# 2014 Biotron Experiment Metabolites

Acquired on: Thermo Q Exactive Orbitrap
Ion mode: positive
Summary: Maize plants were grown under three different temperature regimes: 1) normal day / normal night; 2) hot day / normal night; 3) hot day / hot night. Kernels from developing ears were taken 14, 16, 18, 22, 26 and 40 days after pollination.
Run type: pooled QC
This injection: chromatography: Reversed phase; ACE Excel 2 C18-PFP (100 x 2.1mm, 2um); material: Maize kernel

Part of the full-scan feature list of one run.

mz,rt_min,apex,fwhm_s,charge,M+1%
393.2090,7.82,2.1e5,3,1,19
371.2270,7.82,5.2e4,3,-,-
91.0281,7.83,5.0e5,6,-,-
72.0817,7.83,3.3e5,296,-,-
158.0968,7.83,1.7e5,6,-,-
215.1256,7.83,1.1e5,9,-,-
102.0562,7.83,6.9e4,17,-,-
102.0072,7.83,1.8e5,5,-,-
90.0088,7.84,5.6e4,4,-,-
91.0252,7.85,1.0e5,3,-,-
224.1256,7.85,8.4e4,4,-,-
70.0132,7.86,3.3e5,7,-,-
94.5462,7.86,1.7e5,7,-,-
146.4997,7.86,7.5e4,57,-,-
142.5055,7.87,5.0e4,45,-,-
223.0128,7.87,8.5e4,154,-,-
110.0082,7.87,5.6e4,11,-,-
224.0119,7.88,1.4e5,344,-,-
197.9929,7.89,1.1e5,184,-,-
123.5508,7.89,4.7e4,18,-,-
109.9961,7.91,5.4e4,10,-,-
91.0282,7.91,5.0e5,3,-,-
102.0131,7.92,8.3e4,1,-,-
97.9920,7.92,2.7e5,266,-,-
90.5074,7.93,1.3e5,3,-,-
124.0396,7.93,8.1e4,4,-,-
239.1254,7.93,5.3e4,7,-,-
102.0123,7.94,7.4e4,2,-,-
102.0563,7.94,6.5e4,4,-,-
112.5201,7.95,6.3e4,2,-,-
109.9900,7.95,4.8e4,10,-,-
70.0132,7.95,3.1e5,5,-,-
102.0073,7.95,2.0e5,8,-,-
83.5176,7.95,9.0e4,2,-,-
199.9924,7.95,8.8e4,113,-,-
82.0198,7.95,5.9e4,3,-,-
91.0282,7.96,5.2e5,5,-,-
432.2803,7.96,2.2e5,4,1,22
102.0458,7.96,2.0e5,23,-,-
437.2356,7.96,1.7e5,3,1,19
110.0332,7.96,4.8e4,7,-,-
209.0039,7.96,4.5e4,117,-,-
90.0088,7.97,6.0e4,2,-,-
460.3124,7.97,4.6e4,3,-,-
112.0397,7.98,5.3e4,35,-,-
195.9938,7.99,2.8e5,239,-,-
194.1751,8.00,2.9e5,5,1,9
83.5176,8.00,9.4e4,6,-,-
190.9794,8.00,7.1e4,222,-,-
223.0941,8.00,7.0e4,17,-,-
110.0509,8.00,5.1e4,5,-,-
83.0811,8.00,4.2e4,14,-,-
158.0967,8.00,2.2e5,15,-,-
166.1439,8.00,1.9e5,5,-,-
180.0703,8.00,1.2e5,3,-,-
103.0758,8.00,9.7e4,5,-,-
172.1026,8.00,8.8e4,6,-,-
162.0022,8.00,7.8e4,3,-,-
257.0997,8.00,6.5e4,4,-,-
157.5495,8.00,4.8e4,5,-,-
238.1416,8.01,7.1e4,4,-,-
217.1072,8.01,5.7e4,7,-,-
82.0229,8.02,2.5e5,30,-,-
183.1020,8.02,4.8e4,24,-,-
90.5075,8.03,1.5e5,6,-,-
102.0069,8.03,1.9e5,3,-,-
123.5507,8.03,5.9e4,7,-,-
133.0468,8.04,4.3e4,7,-,-
216.1383,8.05,3.8e5,5,1,13
112.5201,8.05,8.1e4,5,-,-
90.0089,8.05,6.2e4,6,-,-
91.0282,8.06,5.3e5,4,-,-
82.0198,8.06,6.2e4,7,-,-
283.1519,8.07,1.2e5,5,-,-
124.0397,8.07,8.6e4,27,-,-
123.5506,8.08,4.5e4,5,-,-
109.9910,8.08,4.7e4,3,-,-
476.3076,8.09,1.5e5,4,1,28
112.5201,8.09,8.5e4,3,-,-
184.4858,8.09,7.1e4,62,-,-
481.2621,8.09,1.1e5,4,-,-
102.0069,8.10,2.0e5,2,-,-
276.9889,8.10,1.1e5,173,-,-
153.0912,8.10,9.8e4,8,-,-
91.0251,8.10,8.5e4,5,-,-
126.9899,8.10,5.2e4,16,-,-
109.9901,8.10,5.0e4,7,-,-
111.0556,8.10,6.7e4,15,-,-
90.0088,8.10,6.0e4,2,-,-
70.0132,8.12,3.3e5,10,-,-
111.5223,8.12,2.2e5,281,-,-
110.0509,8.12,5.1e4,5,-,-
91.0282,8.12,4.7e5,5,-,-
102.0232,8.12,2.0e5,3,-,-
102.0614,8.12,1.9e5,2,-,-
131.1627,8.12,7.3e4,22,-,-
187.0967,8.12,5.2e4,14,-,-
90.5074,8.13,1.6e5,5,-,-
106.0045,8.13,5.2e4,99,-,-
123.5455,8.13,7.8e4,5,-,-
